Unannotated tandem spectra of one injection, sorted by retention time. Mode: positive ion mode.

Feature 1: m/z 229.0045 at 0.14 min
mz_array = { 61.0401, 70.0652, 83.0216, 141.9592, 142.9433, 151.0386, 157.9909, 158.9880, 163.9396, 168.9731, 181.9509, 182.9991, 184.9652, 186.9827, 200.0144, 201.0096 };
intensity_array = { 32, 34, 128, 50, 36, 30, 44, 1000, 98, 36, 101, 60, 95, 197, 56, 554 };

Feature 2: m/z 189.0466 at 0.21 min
mz_array = { 101.0195, 118.0460, 119.0301, 129.0143, 137.0406, 147.0250, 148.0260, 161.0518, 165.0356, 179.0625 };
intensity_array = { 37, 63, 332, 74, 203, 1000, 88, 182, 289, 106 };

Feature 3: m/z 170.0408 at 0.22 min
mz_array = { 96.0681, 100.0242, 101.0195, 109.0759, 118.0348, 119.0300, 120.0311, 126.1024, 128.0191, 129.0130, 137.0405, 146.0297, 147.0248, 148.0260, 165.0354 };
intensity_array = { 60, 39, 97, 79, 54, 582, 31, 35, 176, 82, 292, 107, 1000, 70, 235 };

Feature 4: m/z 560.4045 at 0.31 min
mz_array = { 66.0572, 97.0937, 132.0767, 136.0482, 137.9851, 152.0215, 154.0588, 154.9692, 164.9195, 164.9307, 170.0922, 229.1173, 236.9992, 251.1016, 258.9798, 269.9673, 273.0826, 280.9637, 332.0941, 374.0098 };
intensity_array = { 52, 53, 259, 1000, 57, 81, 520, 108, 229, 266, 80, 56, 268, 76, 99, 60, 102, 72, 133, 58 };

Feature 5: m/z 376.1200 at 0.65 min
mz_array = { 61.0400, 85.0287, 86.0964, 114.0663, 123.0439, 133.0606, 137.0596, 141.0174, 148.0606, 149.0595, 165.0546, 166.0579, 183.0651, 201.1232 };
intensity_array = { 293, 35, 111, 48, 40, 62, 159, 35, 37, 41, 1000, 33, 587, 161 };

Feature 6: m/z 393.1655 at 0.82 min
mz_array = { 114.0662, 144.0807, 146.0599, 188.0705, 189.0735, 205.0971 };
intensity_array = { 40, 30, 185, 1000, 56, 276 };

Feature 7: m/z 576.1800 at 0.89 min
mz_array = { 121.0283, 122.0316, 146.0601, 162.0223, 188.0704, 189.0745, 196.0603, 205.0968 };
intensity_array = { 1000, 41, 131, 40, 839, 46, 802, 210 };

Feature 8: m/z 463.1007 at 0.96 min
mz_array = { 56.9652, 98.9754, 98.9862, 114.0661, 116.9859, 116.9970, 134.9964, 135.0076, 146.0598, 153.0067, 188.0705, 195.0327, 205.0976, 209.0807, 211.0578, 213.0435, 214.0877, 237.0434, 239.0356, 257.0454, 281.0314, 299.0451 };
intensity_array = { 180, 522, 297, 149, 775, 393, 982, 401, 183, 150, 1000, 505, 354, 149, 193, 617, 210, 371, 674, 381, 240, 141 };

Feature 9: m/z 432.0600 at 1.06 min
mz_array = { 61.0399, 70.0654, 72.0811, 115.0389, 127.0387, 129.0546, 169.0607, 179.0703, 197.0803, 206.0122, 221.0808, 224.0229, 230.0230, 242.0330, 248.0342, 266.0442, 287.9836, 311.9952, 329.9663, 330.0065, 348.0169, 352.1477 };
intensity_array = { 86, 39, 38, 35, 163, 78, 35, 131, 33, 207, 47, 794, 181, 163, 377, 446, 110, 243, 33, 1000, 157, 94 };

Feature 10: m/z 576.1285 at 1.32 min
mz_array = { 192.0329, 210.0436, 211.0471, 218.0115, 228.0542, 236.0228, 254.0332, 255.0365, 272.0437, 327.1010, 345.1120, 353.0808, 371.0909, 397.0705, 398.0739, 415.0809 };
intensity_array = { 278, 973, 37, 38, 200, 578, 1000, 37, 62, 316, 58, 87, 39, 801, 63, 356 };

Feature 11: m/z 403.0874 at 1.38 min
mz_array = { 61.0401, 105.0335, 114.0661, 134.0600, 141.0181, 144.0807, 161.1072, 162.0548, 167.0702, 193.0860, 211.0963, 215.0226, 224.0295, 225.0332, 227.1413, 241.0012, 254.0334, 295.1011, 344.0710, 383.0813 };
intensity_array = { 48, 461, 40, 71, 40, 274, 42, 100, 126, 86, 44, 54, 1000, 57, 224, 51, 50, 71, 51, 81 };

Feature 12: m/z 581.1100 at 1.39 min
mz_array = { 70.0656, 171.0327, 196.0257, 197.0131, 210.0439, 214.0362, 215.0227, 222.9911, 224.0292, 228.0544, 232.0472, 233.0334, 236.0238, 240.0158, 241.0017, 254.0324, 258.0262, 259.0124, 331.0951, 401.0653, 402.0491, 419.0759 };
intensity_array = { 266, 86, 78, 62, 366, 460, 287, 77, 248, 74, 58, 308, 245, 207, 1000, 674, 492, 274, 77, 234, 913, 77 };

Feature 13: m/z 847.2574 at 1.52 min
mz_array = { 157.9899, 175.0172, 186.9800, 208.0057, 232.0419, 234.0212, 235.0241, 273.0312, 274.0394, 275.0458, 276.0321, 293.0576, 307.0369, 308.0392, 319.0371, 360.0997, 361.0838, 411.0982, 478.1394, 480.1190, 539.1577, 583.1475 };
intensity_array = { 94, 76, 45, 112, 161, 819, 46, 136, 1000, 753, 63, 703, 483, 48, 284, 95, 98, 68, 46, 77, 75, 63 };

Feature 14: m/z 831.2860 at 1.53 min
mz_array = { 116.0019, 134.0123, 142.0175, 160.0281, 192.0330, 206.0486, 224.0591, 227.0699, 259.0750, 260.0585, 260.0796, 277.0854, 344.1282, 395.1277, 479.1956, 523.1867, 567.1762 };
intensity_array = { 44, 35, 57, 97, 78, 87, 32, 31, 1000, 57, 40, 748, 179, 38, 49, 49, 223 };

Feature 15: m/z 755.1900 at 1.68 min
mz_array = { 97.9912, 116.0017, 134.0123, 142.0176, 160.0279, 192.0329, 206.0489, 218.0490, 224.0588, 227.0706, 259.0750, 260.0556, 260.0796, 277.0854, 321.0750, 339.0857, 344.1282, 395.1281, 479.1952, 491.0788, 523.1865, 567.1754 };
intensity_array = { 33, 44, 38, 52, 82, 60, 118, 34, 37, 34, 1000, 66, 33, 755, 112, 51, 151, 31, 53, 66, 33, 162 };

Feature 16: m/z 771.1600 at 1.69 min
mz_array = { 157.9896, 175.0152, 200.9947, 208.0050, 232.0422, 234.0210, 235.0234, 243.0433, 273.0314, 274.0392, 275.0466, 276.0294, 291.0415, 293.0575, 307.0367, 319.0365, 360.0999, 361.0836, 411.1005, 495.1664, 539.1574, 583.1483 };
intensity_array = { 97, 40, 45, 116, 219, 1000, 39, 38, 213, 511, 630, 39, 37, 887, 769, 322, 89, 144, 98, 39, 42, 49 };

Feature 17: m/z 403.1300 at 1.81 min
mz_array = { 61.0400, 121.0645, 133.1006, 141.0178, 149.0597, 150.0631, 153.0910, 167.0703, 173.1321, 182.0808, 191.0700, 209.0811, 209.1534, 227.1257 };
intensity_array = { 1000, 131, 42, 51, 581, 37, 33, 71, 37, 57, 54, 117, 39, 48 };

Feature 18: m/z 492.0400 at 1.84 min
mz_array = { 61.0400, 116.9971, 142.0181, 160.0285, 161.0307, 176.0704, 181.0165, 192.1050, 199.0275, 217.0379, 229.0640, 231.1130, 241.0489, 244.9786, 259.0754, 262.9890, 277.0834, 280.9994, 287.0003, 305.0106, 323.0221, 352.1028 };
intensity_array = { 198, 33, 42, 234, 30, 163, 114, 40, 315, 47, 36, 37, 60, 56, 40, 601, 32, 120, 237, 1000, 390, 119 };

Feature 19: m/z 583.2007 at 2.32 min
mz_array = { 70.0654, 123.0527, 127.0866, 258.0731, 286.0685, 303.0943, 304.0977, 349.1831, 407.1884 };
intensity_array = { 78, 136, 41, 36, 75, 1000, 77, 33, 228 };

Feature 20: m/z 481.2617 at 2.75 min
mz_array = { 70.0654, 100.0756, 110.0712, 114.0657, 137.0597, 191.1064, 191.1421, 203.0702, 204.0739, 209.1172, 227.1285, 304.1535, 305.1597, 306.1679, 481.2615 };
intensity_array = { 11, 10, 11, 23, 37, 24, 11, 333, 74, 18, 22, 146, 39, 17, 1000 };

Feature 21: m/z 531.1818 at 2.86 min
mz_array = { 61.0400, 123.0803, 141.0909, 187.1116, 201.0941, 218.1205, 231.1018, 259.0963, 277.1067, 278.1103, 319.1295 };
intensity_array = { 409, 66, 30, 382, 59, 63, 531, 207, 1000, 67, 48 };

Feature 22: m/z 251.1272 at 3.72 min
mz_array = { 79.0544, 81.0700, 85.0285, 91.0543, 93.0698, 95.0855, 105.0697, 107.0491, 121.1012, 131.0856, 133.0648, 145.1013, 149.0597, 159.1167, 169.1012, 173.0963, 187.1118, 191.1067, 205.1224, 215.1068, 233.1173, 251.1253 };
intensity_array = { 161, 179, 812, 198, 177, 144, 185, 125, 148, 299, 167, 368, 177, 135, 344, 286, 384, 361, 208, 353, 271, 1000 };

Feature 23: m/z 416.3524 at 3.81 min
mz_array = { 57.0705, 81.0700, 85.0286, 85.1014, 95.0854, 107.0854, 109.1012, 113.0959, 139.1118, 149.0235, 149.0964, 150.0265, 205.0855, 205.1588, 223.0966, 223.1690, 239.1637, 240.1671, 416.3569 };
intensity_array = { 28, 30, 54, 27, 34, 28, 24, 26, 25, 807, 30, 52, 42, 52, 114, 63, 83, 56, 1000 };

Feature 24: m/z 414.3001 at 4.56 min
mz_array = { 76.0395, 81.0700, 95.0855, 107.0855, 109.1011, 121.1011, 133.1012, 135.1167, 147.1168, 149.1323, 158.0812, 159.1169, 161.1325, 175.1481, 177.1274, 201.1638, 203.1066, 215.1795, 321.2571, 339.2684, 342.2508, 414.2962 };
intensity_array = { 1000, 304, 278, 345, 219, 245, 274, 274, 313, 239, 401, 248, 366, 334, 203, 506, 222, 391, 548, 596, 391, 901 };

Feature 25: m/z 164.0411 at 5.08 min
mz_array = { 56.9653, 84.9598, 100.0245, 100.0756, 105.0334, 116.9660, 116.9970, 118.0348, 122.0269, 135.0075, 139.9820, 140.0298, 141.0249, 164.0412 };
intensity_array = { 41, 179, 150, 44, 263, 31, 38, 91, 38, 34, 117, 242, 1000, 383 };

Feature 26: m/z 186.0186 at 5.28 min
mz_array = { 56.9652, 84.9598, 98.9866, 101.9863, 102.9703, 116.9972, 117.9795, 119.9969, 120.9808, 125.1075, 126.0914, 135.0077, 143.9966, 144.9921, 153.0181, 162.0074, 163.0027, 181.0130 };
intensity_array = { 43, 1000, 172, 60, 246, 257, 47, 72, 158, 44, 179, 392, 36, 122, 59, 54, 544, 73 };

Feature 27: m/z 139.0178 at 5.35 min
mz_array = { 56.9653, 61.0401, 72.9374, 97.9915, 98.9840, 113.9637, 116.0020, 116.9721, 121.0396, 131.9743, 132.9690, 135.0074 };
intensity_array = { 1000, 79, 42, 51, 44, 204, 56, 94, 39, 138, 39, 35 };

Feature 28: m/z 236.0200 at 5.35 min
mz_array = { 74.9311, 83.0217, 98.9866, 116.9970, 134.9632, 135.0077, 152.9332, 152.9738, 153.0179, 159.0191, 170.9445, 170.9844, 172.9430, 177.0296, 194.9961, 195.0399, 196.1749, 200.0457, 213.0072, 217.1605, 218.1612 };
intensity_array = { 41, 109, 237, 410, 143, 465, 38, 707, 41, 376, 161, 605, 45, 1000, 196, 59, 31, 46, 107, 47, 32 };

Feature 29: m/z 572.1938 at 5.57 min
mz_array = { 173.1324, 185.1320, 255.2113, 369.1501, 415.1573, 427.1557, 443.1517, 531.1690 };
intensity_array = { 1000, 109, 33, 41, 235, 84, 32, 143 };

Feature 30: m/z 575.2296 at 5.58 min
mz_array = { 113.0452, 144.9807, 159.0076, 162.9914, 173.1327, 187.0036, 205.0137, 214.9966, 233.0088, 275.0190, 285.6967, 293.0266, 393.1969, 498.9520 };
intensity_array = { 64, 144, 93, 289, 153, 596, 911, 135, 1000, 362, 72, 103, 141, 79 };

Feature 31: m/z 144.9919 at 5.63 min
mz_array = { 56.9653, 62.9294, 80.0161, 81.0145, 84.9598, 90.0197, 98.0601, 98.0964, 102.9703, 103.9556, 116.9972, 120.9808, 121.9662, 122.0192, 135.0078 };
intensity_array = { 31, 142, 30, 121, 303, 98, 44, 144, 85, 83, 47, 52, 1000, 293, 66 };

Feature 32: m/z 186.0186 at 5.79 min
mz_array = { 56.9652, 84.9598, 98.9866, 101.9861, 102.9702, 114.9562, 115.9645, 116.9720, 116.9971, 117.9800, 119.9752, 119.9969, 120.9809, 125.1072, 126.0914, 132.9665, 135.0077, 144.9920, 153.0182, 162.0073, 163.0027, 181.0136 };
intensity_array = { 47, 1000, 133, 67, 277, 43, 37, 64, 243, 122, 55, 72, 140, 41, 189, 42, 426, 125, 53, 52, 514, 76 };

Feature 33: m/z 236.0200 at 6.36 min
mz_array = { 74.9312, 77.9731, 83.0217, 98.9866, 116.9971, 134.9638, 135.0076, 149.9608, 152.9341, 152.9736, 153.0183, 159.0186, 170.9451, 170.9842, 172.9427, 172.9777, 176.0345, 177.0293, 179.1069, 194.9956, 195.0399, 213.0066 };
intensity_array = { 40, 35, 146, 348, 437, 74, 573, 59, 47, 831, 37, 375, 420, 606, 69, 130, 48, 1000, 54, 202, 74, 121 };

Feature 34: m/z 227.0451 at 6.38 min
mz_array = { 84.9598, 98.9866, 101.9862, 102.9702, 114.9564, 115.9640, 116.9719, 116.9971, 117.9797, 119.9754, 119.9967, 120.9810, 132.9669, 135.0077, 143.9972, 144.9920, 161.9696, 162.0075, 163.0026, 163.9648, 181.0131, 186.0183 };
intensity_array = { 496, 112, 63, 116, 56, 40, 53, 160, 140, 53, 47, 47, 48, 149, 49, 228, 171, 117, 1000, 96, 152, 54 };

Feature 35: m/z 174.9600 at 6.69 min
mz_array = { 74.9310, 84.9598, 87.0439, 92.9037, 113.9638, 116.9718, 130.0649, 131.9738, 133.9299, 134.0123, 135.0076, 151.9401, 156.1026, 158.0714, 169.9505, 170.9845 };
intensity_array = { 37, 87, 34, 133, 41, 43, 104, 52, 264, 43, 100, 1000, 36, 32, 125, 33 };

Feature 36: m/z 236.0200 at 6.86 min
mz_array = { 74.9312, 83.0217, 98.9864, 116.9970, 134.9632, 135.0075, 152.9353, 152.9736, 154.9322, 159.0190, 170.9458, 170.9843, 172.9423, 172.9773, 177.0295, 179.1064, 188.9570, 190.9888, 193.9605, 194.9953, 195.0404, 213.0066 };
intensity_array = { 88, 214, 578, 646, 112, 702, 61, 790, 93, 481, 762, 688, 336, 344, 1000, 76, 66, 108, 61, 269, 130, 75 };

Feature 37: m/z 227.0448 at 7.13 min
mz_array = { 84.9597, 98.9866, 102.9701, 114.9562, 115.9642, 116.9719, 116.9972, 117.9797, 119.9751, 132.9668, 134.9619, 135.0077, 139.9878, 140.9956, 143.9589, 144.9919, 161.9695, 162.0071, 163.0025, 163.9647, 179.9803, 181.0132 };
intensity_array = { 495, 105, 122, 266, 175, 263, 149, 622, 266, 220, 77, 181, 121, 121, 89, 253, 825, 157, 1000, 356, 100, 140 };

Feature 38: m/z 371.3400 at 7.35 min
mz_array = { 57.0707, 115.9667, 228.1138, 268.2719, 268.2993, 269.3026, 285.3207, 310.7480, 311.3042, 319.7482 };
intensity_array = { 34, 32, 39, 62, 1000, 128, 41, 34, 158, 36 };

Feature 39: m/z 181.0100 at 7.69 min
mz_array = { 56.9652, 57.9352, 98.9613, 105.0335, 106.0369, 111.9681, 112.9667, 116.9718, 135.0075, 139.9878, 148.9619, 158.9723 };
intensity_array = { 48, 31, 68, 365, 56, 36, 69, 1000, 30, 434, 35, 32 };

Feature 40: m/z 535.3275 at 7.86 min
mz_array = { 235.1873, 237.7950, 251.0469, 307.1089, 308.1095, 352.0765, 363.1718, 364.1768, 399.8746, 419.2338 };
intensity_array = { 71, 66, 382, 543, 95, 79, 1000, 78, 69, 364 };

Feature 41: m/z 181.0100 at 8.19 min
mz_array = { 57.9353, 98.9613, 105.0335, 106.0369, 111.9684, 112.9667, 116.9719, 139.9879, 148.9620 };
intensity_array = { 41, 70, 264, 52, 33, 46, 1000, 405, 34 };

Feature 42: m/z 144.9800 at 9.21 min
mz_array = { 62.9294, 103.9555, 121.9661, 144.9821 };
intensity_array = { 172, 108, 1000, 54 };

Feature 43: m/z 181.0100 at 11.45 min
mz_array = { 56.9920, 56.9994, 97.0634, 105.0335, 106.0366, 116.9718, 138.1026, 139.0968, 139.9875, 150.0903, 163.9738 };
intensity_array = { 57, 56, 75, 779, 108, 1000, 162, 100, 772, 65, 61 };

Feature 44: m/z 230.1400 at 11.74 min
mz_array = { 59.0606, 70.0654, 73.8953, 132.0654, 148.0867, 149.0707, 149.0822, 172.0868, 184.8893, 186.1028, 188.0918, 188.1182, 189.1139, 190.0954, 202.1338, 211.1262, 213.1144, 214.0972, 218.8853, 230.1415 };
intensity_array = { 13, 110, 9, 16, 153, 62, 39, 47, 29, 19, 13, 71, 225, 19, 19, 12, 23, 14, 12, 1000 };

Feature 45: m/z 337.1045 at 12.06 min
mz_array = { 50.0695, 82.0121, 87.0770, 105.0226, 116.9736, 132.9695, 160.9647, 178.9745, 207.1295, 243.8761, 268.8698, 290.8787, 306.0126, 308.8060, 337.1045 };
intensity_array = { 26, 34, 28, 28, 32, 160, 151, 227, 37, 46, 61, 43, 35, 68, 1000 };

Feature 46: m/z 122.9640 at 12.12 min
mz_array = { 56.9652, 70.0128, 79.0180, 88.0231 };
intensity_array = { 299, 154, 1000, 457 };

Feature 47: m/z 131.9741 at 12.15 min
mz_array = { 56.9652, 61.0400, 68.0078, 72.9373, 77.0129, 86.0181, 87.0041, 88.0042, 89.0019, 90.9476, 97.0095, 98.0071, 99.0132, 100.0141, 113.9636, 114.9654, 115.9639, 116.9721, 117.9594, 131.9741 };
intensity_array = { 81, 52, 113, 368, 313, 67, 312, 1000, 455, 149, 434, 206, 51, 31, 369, 46, 226, 44, 98, 179 };

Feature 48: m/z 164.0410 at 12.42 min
mz_array = { 55.9349, 61.0402, 80.9452, 84.9598, 98.9865, 102.9703, 105.0334, 113.9640, 116.9662, 116.9971, 118.9677, 119.9754, 120.9810, 135.0077, 139.0292, 139.9822, 140.0296, 140.9724, 140.9824, 141.0251, 141.9783, 164.0414 };
intensity_array = { 66, 68, 64, 621, 101, 163, 88, 82, 182, 157, 159, 147, 124, 294, 64, 404, 72, 62, 55, 1000, 76, 335 };

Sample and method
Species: Homo sapiens
Acquired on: Q Exactive
Preparation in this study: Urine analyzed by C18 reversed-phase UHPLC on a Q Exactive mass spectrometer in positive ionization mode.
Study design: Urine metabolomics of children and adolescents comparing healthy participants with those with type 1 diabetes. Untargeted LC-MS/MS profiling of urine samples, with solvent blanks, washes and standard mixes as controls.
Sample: material: urine; clinical group: healthy; method: C18 RP-UHPLC positive mode, Q Exactive
Study: SEED Grants - - Urine
